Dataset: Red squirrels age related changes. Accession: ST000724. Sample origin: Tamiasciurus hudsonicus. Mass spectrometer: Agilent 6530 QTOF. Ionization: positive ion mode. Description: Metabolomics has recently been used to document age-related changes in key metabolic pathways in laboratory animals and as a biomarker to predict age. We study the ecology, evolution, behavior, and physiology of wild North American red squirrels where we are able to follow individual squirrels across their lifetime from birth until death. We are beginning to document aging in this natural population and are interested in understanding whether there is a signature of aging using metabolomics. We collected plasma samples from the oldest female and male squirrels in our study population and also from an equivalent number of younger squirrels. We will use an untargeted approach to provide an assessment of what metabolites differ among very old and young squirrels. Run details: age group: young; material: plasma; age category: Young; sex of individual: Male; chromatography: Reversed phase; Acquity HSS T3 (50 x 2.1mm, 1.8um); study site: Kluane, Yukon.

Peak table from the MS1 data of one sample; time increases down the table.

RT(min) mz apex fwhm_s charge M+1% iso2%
22.51 790.001 4.0e3 3 2 88 -
22.51 333.245 3.1e3 5 - - -
22.51 425.283 3.1e3 5 - - -
22.51 457.792 2.8e3 4 - - -
22.51 545.812 2.3e3 2 - - -
22.52 197.119 8.4e3 4 2 28 -
22.52 590.301 6.5e3 5 1 43 -
22.52 263.236 6.2e3 3 - - -
22.52 439.282 5.8e3 4 - - -
22.52 540.319 5.2e3 3 - - -
22.52 305.155 4.9e3 4 - - -
22.52 793.000 4.8e3 2 2 84 -
22.52 536.352 4.3e3 6 - - -
22.52 460.780 3.3e3 2 - - -
22.52 461.288 2.9e3 2 - - -
22.52 536.820 2.6e3 3 - - -
22.52 276.651 2.2e3 3 - - -
22.52 614.275 2.1e3 3 - - -
22.53 283.642 1.3e4 4 2 37 -
22.53 538.316 1.3e4 3 2 59 -
22.53 451.793 1.0e4 3 2 53 -
22.53 304.155 1.0e4 5 2 33 -
22.53 372.311 7.9e3 3 - - -
22.53 337.270 7.4e3 2 1 26 -
22.53 282.642 6.6e3 3 2 32 -
22.53 365.266 6.6e3 4 - - -
22.53 284.640 6.2e3 3 - - -
22.53 783.999 6.0e3 3 2 87 -
22.53 490.295 5.1e3 3 - - -
22.53 787.011 5.0e3 3 2 94 -
22.53 605.280 5.0e3 4 - - -
22.53 612.292 4.1e3 2 1 38 -
22.54 256.264 1.3e4 3 - - -
22.54 257.263 3.0e3 2 - - -
22.54 417.299 2.7e3 4 - - -
22.54 141.960 1.1e4 14 - - -
22.54 759.669 4.8e3 2 - - -
22.54 278.246 2.6e3 3 - - -
22.54 470.799 2.6e3 3 - - -
22.54 420.290 2.1e3 3 - - -
22.55 260.658 9.4e3 3 2 27 -
22.55 393.307 4.6e3 3 - - -
22.55 636.422 4.2e3 4 - - -
22.55 269.645 3.5e3 2 - - -
22.55 515.334 2.9e3 3 - - -
22.55 303.228 2.3e3 5 - - -
22.55 602.293 2.1e3 3 - - -
22.56 302.649 1.2e4 3 2 39 -
22.56 440.313 8.0e3 2 - - -
22.56 415.282 7.7e3 4 1 35 -
22.56 487.360 5.6e3 5 1 39 -
22.56 303.649 5.0e3 3 - - -
22.56 628.302 4.7e3 7 - - -
22.56 116.986 4.5e3 14 - - -
22.56 690.431 4.1e3 4 1 58 -
22.56 301.650 3.8e3 3 - - -
22.56 632.326 3.1e3 3 - - -
22.56 643.295 2.9e3 4 - - -
22.56 140.961 2.8e3 7 - - -
22.56 413.768 2.6e3 3 - - -
22.56 301.148 2.2e3 2 - - -
22.57 351.253 1.3e4 4 1 22 -
22.57 575.410 5.9e3 5 1 51 -
22.57 567.339 5.5e3 3 2 67 -
22.57 432.774 5.1e3 3 - - -
22.57 283.263 4.2e3 8 - - -
22.57 167.012 3.9e3 13 - - -
22.57 688.421 3.8e3 3 - - -
22.57 182.978 3.4e3 11 - - -
22.57 666.433 3.4e3 3 - - -
22.58 305.245 9.4e3 4 1 21 -
22.58 261.220 7.1e3 2 - - -
22.58 531.381 7.0e3 5 - - -
22.58 333.151 5.8e3 2 - - -
22.58 101.965 5.1e3 14 - - -
22.58 301.210 4.9e3 3 - - -
22.58 335.252 4.8e3 4 - - -
22.58 311.256 4.6e3 5 - - -
22.58 663.460 3.8e3 10 1 44 -
22.58 126.986 3.2e3 13 - - -
22.58 707.488 2.7e3 4 - - -
22.58 441.310 2.7e3 6 - - -
22.58 188.979 2.4e3 14 - - -
22.58 427.305 2.3e3 6 - - -
22.59 555.345 6.3e3 2 2 65 -
22.59 619.434 4.7e3 9 - - -
22.59 427.387 2.5e3 4 - - -
22.59 565.330 2.5e3 6 - - -
22.59 693.448 2.9e3 3 - - -
22.59 840.542 2.4e3 3 - - -
22.60 464.313 7.7e3 5 1 30 -
22.60 814.014 6.6e3 3 2 98 -
22.60 429.334 4.3e3 3 - - -
22.60 554.333 3.9e3 3 - - -
22.60 564.330 3.7e3 4 2 55 -
22.60 289.148 2.9e3 3 - - -
22.60 817.023 2.8e3 2 2 91 -
22.60 813.510 2.7e3 3 - - -
22.60 964.646 2.3e3 3 - - -
22.61 289.649 8.4e3 3 2 36 -
